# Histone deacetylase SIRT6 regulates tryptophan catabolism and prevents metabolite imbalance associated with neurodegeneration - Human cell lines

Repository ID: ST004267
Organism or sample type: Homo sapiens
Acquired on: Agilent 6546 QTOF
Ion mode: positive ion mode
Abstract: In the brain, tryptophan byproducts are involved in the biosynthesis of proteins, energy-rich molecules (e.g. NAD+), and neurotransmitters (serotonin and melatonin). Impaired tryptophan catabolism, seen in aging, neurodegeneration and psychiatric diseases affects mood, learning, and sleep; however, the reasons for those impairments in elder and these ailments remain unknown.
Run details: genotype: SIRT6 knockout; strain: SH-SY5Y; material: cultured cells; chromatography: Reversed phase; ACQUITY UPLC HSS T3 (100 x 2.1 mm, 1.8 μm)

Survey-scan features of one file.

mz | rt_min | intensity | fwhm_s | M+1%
870.608 | 7.11 | 4.4e5 | 8 | 3
247.144 | 7.11 | 3.8e5 | 5 | 18
254.102 | 7.11 | 1.8e5 | 5 | -
761.283 | 7.11 | 1.7e5 | 8 | 69
472.276 | 7.13 | 3.6e5 | 5 | 25
246.171 | 7.15 | 2.6e7 | 6 | 19
153.138 | 7.15 | 3.9e5 | 6 | 12
268.151 | 7.15 | 2.2e5 | 6 | 15
190.107 | 7.21 | 5.0e5 | 6 | 10
212.089 | 7.21 | 2.6e5 | 6 | 9
220.117 | 7.23 | 2.5e5 | 5 | -
262.118 | 7.23 | 2.3e5 | 6 | 16
273.168 | 7.23 | 2.3e5 | 5 | 33
242.099 | 7.23 | 1.8e5 | 5 | -
171.099 | 7.25 | 1.3e6 | 6 | 8
149.117 | 7.25 | 2.7e5 | 5 | 8
181.066 | 7.25 | 2.2e5 | 10 | 20
393.209 | 7.29 | 3.5e5 | 6 | 20
245.185 | 7.31 | 3.8e5 | 5 | -
89.507 | 7.31 | 1.5e5 | 135 | -
220.117 | 7.36 | 3.1e5 | 6 | 11
346.196 | 7.36 | 2.7e5 | 6 | 20
242.099 | 7.36 | 2.0e5 | 6 | 12
362.241 | 7.42 | 1.6e6 | 5 | 21
340.259 | 7.42 | 5.8e5 | 5 | 21
262.110 | 7.42 | 1.7e5 | 5 | 16
614.289 | 7.42 | 1.5e5 | 6 | 59
244.657 | 7.44 | 2.3e5 | 6 | 27
215.125 | 7.44 | 1.6e5 | 10 | 11
266.138 | 7.46 | 5.0e5 | 5 | 16
377.145 | 7.46 | 3.9e5 | 5 | 21
437.235 | 7.46 | 3.1e5 | 6 | 22
243.133 | 7.50 | 3.3e5 | 6 | 13
245.185 | 7.50 | 3.2e5 | 5 | -
209.128 | 7.54 | 3.0e5 | 6 | 16
461.253 | 7.59 | 6.1e5 | 6 | 23
160.133 | 7.59 | 2.9e5 | 5 | 10
180.065 | 7.61 | 5.9e5 | 5 | 11
481.261 | 7.61 | 2.3e5 | 6 | 26
202.047 | 7.61 | 1.6e5 | 5 | 15
175.034 | 7.65 | 3.7e5 | 8 | 8
335.107 | 7.67 | 1.2e7 | 5 | 16
357.087 | 7.67 | 3.7e5 | 5 | 20
260.131 | 7.71 | 1.3e6 | 6 | 14
203.139 | 7.71 | 2.1e5 | 5 | 11
243.133 | 7.73 | 6.3e5 | 5 | 13
265.115 | 7.73 | 1.9e5 | 5 | 13
140.068 | 7.73 | 1.8e5 | 79 | -
525.287 | 7.73 | 1.7e5 | 6 | 25
81.520 | 7.75 | 1.5e5 | 144 | -
274.109 | 7.77 | 1.6e5 | 6 | 18
241.109 | 7.79 | 3.6e5 | 5 | 30
219.112 | 7.79 | 3.2e5 | 5 | 17
421.150 | 7.79 | 1.5e5 | 5 | 43
254.102 | 7.84 | 1.9e5 | 6 | 18
258.115 | 7.84 | 1.6e5 | 11 | 17
120.055 | 7.90 | 2.7e5 | 6 | -
64.026 | 7.90 | 2.1e5 | 15 | -
260.185 | 7.90 | 1.5e5 | 6 | -
174.112 | 7.92 | 1.9e5 | 5 | 12
199.094 | 7.92 | 1.8e5 | 10 | 11
276.126 | 7.98 | 2.7e5 | 5 | 15
145.133 | 8.00 | 1.6e5 | 5 | -
381.100 | 8.02 | 4.1e6 | 6 | 38
761.193 | 8.02 | 8.6e5 | 5 | 38
783.174 | 8.02 | 1.9e5 | 5 | 39
260.185 | 8.05 | 2.1e5 | 6 | 18
194.081 | 8.07 | 1.9e6 | 5 | 11
216.063 | 8.07 | 7.3e5 | 5 | 12
991.251 | 8.09 | 3.8e5 | 16 | 3
991.188 | 8.09 | 3.8e5 | 16 | 3
991.313 | 8.09 | 3.5e5 | 16 | 7
991.125 | 8.09 | 3.4e5 | 15 | -
991.376 | 8.09 | 3.3e5 | 15 | 10
991.438 | 8.09 | 2.8e5 | 16 | 19
991.062 | 8.09 | 2.5e5 | 16 | 63
932.942 | 8.09 | 2.2e5 | 15 | -
933.060 | 8.09 | 2.1e5 | 16 | 8
932.883 | 8.09 | 2.1e5 | 14 | -
933.119 | 8.09 | 1.9e5 | 16 | 11
990.999 | 8.09 | 1.8e5 | 15 | 128
933.178 | 8.09 | 1.6e5 | 16 | 18
932.824 | 8.09 | 1.5e5 | 16 | -
277.118 | 8.11 | 3.3e5 | 5 | 18
174.112 | 8.11 | 2.8e5 | 5 | -
933.001 | 8.11 | 2.2e5 | 16 | -
196.094 | 8.11 | 1.7e5 | 5 | -
272.185 | 8.15 | 2.5e5 | 5 | -
272.131 | 8.21 | 1.9e6 | 5 | 16
294.113 | 8.21 | 1.9e5 | 5 | 19
204.123 | 8.25 | 7.6e5 | 10 | 11
226.105 | 8.25 | 4.0e5 | 10 | 12
260.185 | 8.27 | 1.2e6 | 5 | 14
304.211 | 8.30 | 3.0e5 | 9 | 20
198.127 | 8.36 | 9.8e5 | 6 | 16
321.598 | 8.36 | 8.9e5 | 5 | 30
642.189 | 8.36 | 2.0e5 | 6 | 33
291.116 | 8.40 | 2.8e5 | 6 | 24
130.159 | 8.46 | 1.2e6 | 5 | 9
515.168 | 8.53 | 4.9e5 | 10 | 26
208.096 | 8.53 | 1.8e5 | 6 | -
64.026 | 8.55 | 2.8e5 | 53 | -
309.127 | 8.61 | 4.6e6 | 6 | 19
331.108 | 8.61 | 5.5e5 | 8 | 18
355.063 | 8.63 | 3.6e6 | 6 | 24
238.107 | 8.63 | 5.5e5 | 5 | 15
377.045 | 8.63 | 3.6e5 | 6 | 22
260.089 | 8.63 | 2.8e5 | 5 | 15
352.132 | 8.63 | 1.9e5 | 6 | -
375.098 | 8.67 | 1.3e6 | 6 | 19
727.206 | 8.67 | 3.7e5 | 4 | 37
705.224 | 8.67 | 3.7e5 | 4 | 39
391.072 | 8.67 | 2.3e5 | 6 | 20
356.116 | 8.67 | 1.6e5 | 8 | 16
353.117 | 8.69 | 1.8e7 | 8 | 18
335.105 | 8.69 | 8.9e5 | 5 | 18
384.235 | 8.71 | 1.8e5 | 5 | 25
274.201 | 8.78 | 1.8e5 | 5 | -
140.068 | 8.78 | 1.6e5 | 25 | 7
218.211 | 8.86 | 2.7e5 | 5 | 14
486.135 | 8.88 | 2.0e5 | 5 | -
149.045 | 8.92 | 2.1e5 | 5 | -
185.115 | 9.01 | 1.3e7 | 5 | 9
163.133 | 9.01 | 4.4e6 | 5 | 9
180.159 | 9.01 | 6.9e5 | 5 | 10
107.070 | 9.01 | 5.1e5 | 5 | -
201.088 | 9.01 | 3.2e5 | 5 | 10
89.060 | 9.01 | 1.7e5 | 5 | -
160.043 | 9.03 | 3.9e5 | 5 | -
357.087 | 9.03 | 3.5e5 | 5 | 20
335.105 | 9.03 | 2.8e5 | 5 | 21
592.331 | 9.11 | 1.9e5 | 6 | 32
988.647 | 9.13 | 2.4e5 | 9 | 20
988.589 | 9.13 | 2.4e5 | 9 | 16
988.707 | 9.13 | 2.3e5 | 9 | 31
988.766 | 9.13 | 2.3e5 | 9 | 40
988.530 | 9.13 | 2.2e5 | 9 | 11
988.824 | 9.13 | 1.8e5 | 9 | 58
988.470 | 9.13 | 1.8e5 | 9 | 11
988.883 | 9.13 | 1.6e5 | 9 | 80
933.834 | 9.13 | 1.5e5 | 9 | 36
197.114 | 9.19 | 1.6e5 | 6 | -
229.141 | 9.24 | 3.5e5 | 5 | -
186.221 | 9.28 | 1.8e5 | 6 | -
257.042 | 9.34 | 1.3e6 | 6 | 11
299.026 | 9.34 | 4.5e5 | 6 | 11
309.055 | 9.34 | 3.3e5 | 6 | 13
241.069 | 9.36 | 1.2e7 | 6 | 10
159.065 | 9.36 | 6.2e6 | 5 | 8
236.113 | 9.36 | 3.3e6 | 6 | 11
459.145 | 9.36 | 3.8e5 | 6 | 22
238.059 | 9.36 | 1.7e5 | 5 | 26
456.127 | 9.38 | 2.1e7 | 5 | 28
478.107 | 9.38 | 1.6e6 | 5 | 23
933.225 | 9.38 | 1.4e6 | 5 | 46
297.090 | 9.38 | 2.2e5 | 5 | 16
911.243 | 9.38 | 1.9e5 | 5 | -
494.080 | 9.38 | 1.6e5 | 5 | -
332.242 | 9.40 | 3.6e5 | 6 | 23
273.167 | 9.42 | 1.9e5 | 5 | -
207.099 | 9.49 | 4.2e5 | 5 | -
288.216 | 9.49 | 2.4e5 | 6 | 19
171.138 | 9.55 | 2.9e5 | 6 | -
193.120 | 9.55 | 2.4e5 | 6 | -
130.122 | 9.55 | 1.5e5 | 5 | -
161.096 | 9.63 | 2.1e5 | 5 | -
140.068 | 9.67 | 1.5e5 | 48 | -
328.193 | 9.72 | 3.8e5 | 9 | 22
144.138 | 9.90 | 5.6e5 | 5 | 10
528.179 | 9.97 | 7.0e5 | 5 | 31
550.161 | 9.97 | 4.8e5 | 5 | 30
353.116 | 9.97 | 1.7e5 | 5 | -
687.214 | 10.07 | 2.1e5 | 6 | 40
367.132 | 10.09 | 4.1e5 | 5 | 21
64.026 | 10.13 | 2.4e5 | 58 | -
455.117 | 10.13 | 1.6e5 | 6 | 56
335.107 | 10.22 | 1.3e7 | 5 | 16
357.089 | 10.22 | 1.2e7 | 5 | 17
691.187 | 10.22 | 1.0e7 | 5 | 37
160.043 | 10.22 | 4.0e6 | 5 | 7
373.061 | 10.22 | 1.3e6 | 5 | 19
176.070 | 10.22 | 1.0e6 | 5 | 12
352.132 | 10.22 | 8.8e5 | 5 | 17
494.141 | 10.22 | 8.2e5 | 5 | 27
380.163 | 10.22 | 6.0e5 | 5 | 22
713.167 | 10.22 | 3.9e5 | 5 | 37
510.168 | 10.22 | 3.8e5 | 5 | 29
669.203 | 10.22 | 2.9e5 | 5 | -
707.159 | 10.22 | 1.9e5 | 5 | 38
360.274 | 10.32 | 2.2e5 | 6 | 24
528.179 | 10.32 | 1.8e5 | 6 | 32
266.172 | 10.36 | 5.1e5 | 6 | 16
244.190 | 10.36 | 4.5e5 | 6 | 16
255.083 | 10.36 | 3.0e5 | 6 | 13
316.248 | 10.41 | 1.6e5 | 6 | -
144.138 | 10.45 | 2.7e5 | 5 | -
246.152 | 10.53 | 3.2e5 | 6 | 16
200.164 | 10.63 | 1.7e5 | 6 | -
299.109 | 10.76 | 2.0e5 | 6 | 17
213.146 | 10.80 | 9.3e5 | 6 | 10
191.164 | 10.80 | 2.6e5 | 6 | 11
81.520 | 10.86 | 1.5e5 | 184 | -
343.295 | 10.99 | 1.5e5 | 5 | 24
207.135 | 11.16 | 2.4e5 | 5 | 14
345.086 | 11.16 | 2.0e5 | 5 | 27
227.125 | 11.22 | 8.4e5 | 5 | 12
205.143 | 11.22 | 1.8e5 | 6 | -
260.167 | 11.24 | 6.1e5 | 6 | 16
158.154 | 11.26 | 1.8e5 | 5 | -
344.279 | 11.28 | 1.5e5 | 5 | -
230.247 | 11.32 | 1.6e5 | 6 | 17
158.154 | 11.47 | 3.3e6 | 6 | 11
272.258 | 11.49 | 2.1e5 | 5 | 21
172.170 | 11.51 | 6.3e6 | 6 | 11
223.063 | 11.55 | 3.3e5 | 6 | 20
158.154 | 11.64 | 2.1e6 | 5 | 11
271.188 | 11.72 | 4.0e5 | 6 | 24
172.169 | 11.74 | 2.3e5 | 6 | 10
309.130 | 11.99 | 6.5e5 | 5 | 16
657.233 | 11.99 | 1.9e5 | 173 | 31
283.115 | 12.01 | 1.5e5 | 6 | -
172.169 | 12.03 | 6.8e5 | 5 | 12
258.279 | 12.20 | 2.0e5 | 6 | 24
304.299 | 12.24 | 2.8e5 | 6 | 26
223.096 | 12.24 | 2.7e5 | 5 | 15
245.078 | 12.24 | 2.3e5 | 5 | -
177.054 | 12.24 | 1.5e5 | 5 | -
228.195 | 12.37 | 4.9e5 | 5 | 16
773.492 | 12.43 | 2.3e5 | 4 | -
398.241 | 12.45 | 2.2e6 | 6 | 27
421.317 | 12.45 | 2.0e6 | 6 | 28
393.285 | 12.45 | 1.8e6 | 6 | 26
376.259 | 12.45 | 4.8e5 | 5 | 26
414.214 | 12.45 | 2.2e5 | 6 | 29
91.504 | 12.66 | 2.8e5 | 150 | -
186.185 | 12.68 | 1.3e6 | 6 | 12
209.190 | 12.74 | 1.7e6 | 10 | 17
191.179 | 12.74 | 6.6e5 | 10 | 15
153.127 | 12.74 | 3.3e5 | 10 | 12
135.117 | 12.74 | 2.7e5 | 10 | 12
241.177 | 12.77 | 2.5e5 | 5 | 15
91.039 | 12.77 | 2.3e5 | 5 | -
200.200 | 12.77 | 1.8e5 | 5 | -
90.507 | 12.83 | 7.0e5 | 152 | -
184.985 | 12.97 | 1.6e5 | 154 | 7
111.020 | 12.99 | 1.9e5 | 155 | -
284.331 | 13.08 | 8.7e5 | 9 | 20
170.096 | 13.20 | 2.9e5 | 5 | 17
214.216 | 13.37 | 8.6e5 | 9 | 13
140.068 | 13.48 | 4.8e5 | 117 | 6
200.200 | 13.56 | 1.6e5 | 5 | 14
64.016 | 13.60 | 6.5e6 | 501 | -
105.042 | 13.62 | 1.8e5 | 385 | -
312.362 | 13.75 | 5.4e5 | 9 | 24
790.557 | 13.75 | 1.5e5 | 194 | -
347.125 | 13.79 | 3.8e5 | 5 | 23
370.200 | 13.79 | 3.4e5 | 6 | 27
279.101 | 13.79 | 1.5e5 | 6 | -
313.234 | 13.93 | 2.0e5 | 14 | 23
243.135 | 14.06 | 1.8e5 | 14 | 18
65.019 | 14.06 | 1.7e5 | 515 | -
235.169 | 14.14 | 3.9e5 | 5 | 17
322.237 | 14.27 | 1.9e5 | 5 | -
269.208 | 14.39 | 1.7e5 | 6 | 18
219.174 | 14.54 | 1.6e5 | 6 | 20
281.172 | 14.56 | 2.4e6 | 5 | 18
259.190 | 14.56 | 7.0e5 | 5 | 16
304.248 | 14.56 | 4.1e5 | 5 | 19
411.093 | 14.62 | 1.9e5 | 5 | 35
60.044 | 14.64 | 3.7e5 | 301 | 3
144.982 | 14.71 | 3.8e5 | 154 | 5
124.087 | 14.71 | 1.6e5 | 150 | 9
301.140 | 14.73 | 4.4e5 | 5 | 18
279.158 | 14.73 | 2.5e5 | 6 | 20
324.216 | 14.73 | 2.0e5 | 8 | 25
90.976 | 14.83 | 1.6e5 | 244 | -
256.263 | 14.85 | 4.4e5 | 5 | 19
270.242 | 14.87 | 1.7e6 | 8 | 20
252.232 | 14.87 | 3.1e5 | 6 | 21
425.214 | 15.31 | 5.6e5 | 5 | 22
448.289 | 15.31 | 3.6e5 | 5 | 26
644.493 | 15.48 | 1.7e5 | 13 | 40
605.422 | 15.52 | 2.0e5 | 13 | 33
600.467 | 15.54 | 2.9e5 | 13 | 32
561.396 | 15.56 | 3.1e5 | 11 | 31
556.441 | 15.58 | 4.1e5 | 13 | 32
512.415 | 15.63 | 5.7e5 | 13 | 27
517.370 | 15.63 | 4.4e5 | 13 | 30
473.344 | 15.65 | 7.0e5 | 11 | 26
468.388 | 15.65 | 5.5e5 | 13 | 28
496.420 | 15.65 | 2.4e5 | 13 | 32
429.318 | 15.67 | 1.1e6 | 13 | 25
385.292 | 15.69 | 7.1e5 | 11 | 21
408.367 | 15.69 | 4.2e5 | 11 | 25
424.362 | 15.69 | 3.9e5 | 13 | 26
380.336 | 15.69 | 3.0e5 | 11 | 26
452.393 | 15.69 | 2.7e5 | 13 | 29
364.341 | 15.69 | 2.5e5 | 13 | -
685.434 | 15.79 | 2.5e5 | 109 | -
341.266 | 15.88 | 5.1e5 | 6 | 22
297.239 | 15.88 | 3.5e5 | 6 | 21
658.508 | 16.15 | 2.4e5 | 15 | 39
663.463 | 16.15 | 1.6e5 | 15 | 42
614.482 | 16.17 | 3.7e5 | 15 | -
417.297 | 16.21 | 4.8e5 | 8 | 30
373.271 | 16.21 | 3.7e5 | 8 | 26
440.372 | 16.21 | 3.4e5 | 6 | 30
571.459 | 16.21 | 1.8e5 | 16 | 22
461.323 | 16.21 | 1.7e5 | 8 | 33
526.430 | 16.25 | 7.2e5 | 16 | -
482.404 | 16.27 | 7.8e5 | 16 | 27
422.383 | 16.29 | 5.9e5 | 16 | 27
438.378 | 16.29 | 5.7e5 | 16 | -
466.409 | 16.29 | 3.6e5 | 16 | -
619.438 | 16.32 | 2.5e5 | 15 | 35
570.456 | 16.36 | 5.6e5 | 15 | -
575.412 | 16.36 | 4.2e5 | 15 | 33
531.386 | 16.40 | 5.9e5 | 16 | 29
527.433 | 16.40 | 2.2e5 | 16 | -
554.461 | 16.40 | 1.5e5 | 16 | 37
487.360 | 16.42 | 1.0e6 | 16 | 29
510.435 | 16.42 | 3.1e5 | 16 | 30
443.334 | 16.44 | 1.6e6 | 16 | 26
399.307 | 16.44 | 1.1e6 | 16 | 24
355.281 | 16.44 | 7.0e5 | 16 | 21
394.352 | 16.44 | 5.2e5 | 16 | -
378.357 | 16.44 | 3.6e5 | 18 | -
350.326 | 16.44 | 1.7e5 | 18 | 24
439.381 | 16.44 | 1.5e5 | 16 | -
915.760 | 16.52 | 1.5e5 | 115 | 62
413.265 | 16.67 | 3.0e5 | 8 | 29
436.341 | 16.67 | 2.0e5 | 8 | 34
584.472 | 16.98 | 2.1e5 | 21 | 36
589.427 | 16.98 | 1.6e5 | 21 | 35
540.446 | 17.00 | 2.9e5 | 20 | 31
545.401 | 17.00 | 2.3e5 | 20 | 33
413.323 | 17.03 | 5.0e5 | 10 | 25
501.375 | 17.03 | 4.0e5 | 13 | 30
496.420 | 17.03 | 3.0e5 | 20 | 29
369.297 | 17.03 | 2.9e5 | 11 | 24
408.367 | 17.03 | 2.0e5 | 21 | 28
457.349 | 17.05 | 7.0e5 | 14 | 26
452.393 | 17.05 | 2.3e5 | 21 | 30
102.127 | 17.11 | 3.7e5 | 39 | 7
736.541 | 17.11 | 3.6e5 | 26 | 50
612.503 | 17.21 | 2.2e5 | 8 | 36
568.477 | 17.23 | 4.6e5 | 8 | 30
74.096 | 17.23 | 1.6e5 | 34 | 6
510.435 | 17.23 | 1.5e5 | 18 | 32
708.510 | 17.26 | 2.2e6 | 15 | 48
436.399 | 17.26 | 1.2e6 | 11 | 28
524.451 | 17.26 | 7.4e5 | 10 | 31
938.836 | 17.26 | 2.6e5 | 8 | 62
912.820 | 17.26 | 1.8e5 | 8 | 61
864.762 | 17.26 | 1.6e5 | 10 | 66
480.425 | 17.28 | 9.0e5 | 10 | 28
392.373 | 17.28 | 8.3e5 | 11 | 23
122.096 | 17.40 | 1.5e5 | 51 | 12
80.948 | 17.42 | 1.7e5 | 10 | -
64.016 | 17.46 | 1.2e7 | 8 | 3
90.976 | 17.48 | 1.8e6 | 8 | 1
226.951 | 17.48 | 4.7e5 | 10 | 3
158.964 | 17.48 | 4.6e5 | 8 | 2
105.042 | 17.48 | 4.0e5 | 11 | 5
132.003 | 17.48 | 1.5e5 | 8 | -
101.071 | 17.53 | 3.7e5 | 50 | 5
701.408 | 17.53 | 2.0e5 | 19 | 45
118.086 | 17.57 | 4.2e6 | 6 | 6
140.068 | 17.57 | 1.3e6 | 16 | 6
156.042 | 17.57 | 8.1e5 | 9 | 6
136.061 | 17.57 | 2.7e5 | 9 | 5
144.982 | 17.71 | 5.5e5 | 33 | 5
147.076 | 17.74 | 3.3e5 | 11 | 6
308.090 | 17.76 | 6.6e5 | 9 | 13
790.557 | 17.76 | 2.6e5 | 10 | 46
145.170 | 17.76 | 2.5e5 | 9 | 8
223.988 | 17.78 | 1.6e5 | 10 | 20
117.138 | 17.82 | 2.1e5 | 6 | -
184.985 | 17.88 | 4.6e6 | 8 | 6
188.978 | 17.88 | 2.7e5 | 8 | 7
99.969 | 17.88 | 2.6e5 | 8 | -
151.035 | 17.88 | 2.1e5 | 8 | 16
140.995 | 17.88 | 1.9e5 | 9 | 5
90.507 | 17.90 | 8.1e6 | 9 | -
91.505 | 17.90 | 2.9e6 | 10 | -
111.020 | 17.90 | 2.3e6 | 9 | -
112.018 | 17.90 | 9.5e5 | 9 | -
143.959 | 17.90 | 6.6e5 | 8 | 4
91.008 | 17.90 | 5.9e5 | 9 | -
92.503 | 17.90 | 5.2e5 | 9 | -
69.993 | 17.90 | 4.1e5 | 9 | 2
92.005 | 17.90 | 3.2e5 | 9 | -
73.532 | 17.90 | 3.2e5 | 9 | -
111.521 | 17.90 | 2.4e5 | 9 | -
70.991 | 17.90 | 1.7e5 | 11 | -
124.964 | 17.90 | 1.6e5 | 10 | -
181.988 | 17.94 | 2.4e5 | 10 | 7
89.008 | 17.97 | 6.0e5 | 11 | -
167.012 | 17.97 | 2.9e5 | 9 | 6
125.986 | 17.97 | 2.1e5 | 10 | 4
140.961 | 17.97 | 1.5e5 | 10 | -
81.520 | 17.99 | 9.7e5 | 15 | -
61.007 | 17.99 | 2.7e5 | 14 | -
657.233 | 18.15 | 2.5e5 | 33 | 32
60.044 | 18.40 | 1.0e6 | 6 | 3
122.964 | 19.20 | 1.7e5 | 68 | 5
88.509 | 19.22 | 3.6e5 | 63 | -
89.507 | 19.24 | 4.8e6 | 68 | -
110.020 | 19.24 | 5.2e5 | 65 | -
90.008 | 19.26 | 4.7e5 | 65 | -
68.993 | 19.26 | 2.0e5 | 65 | -
182.985 | 19.30 | 1.4e6 | 66 | 7
141.958 | 19.32 | 9.0e5 | 68 | 5
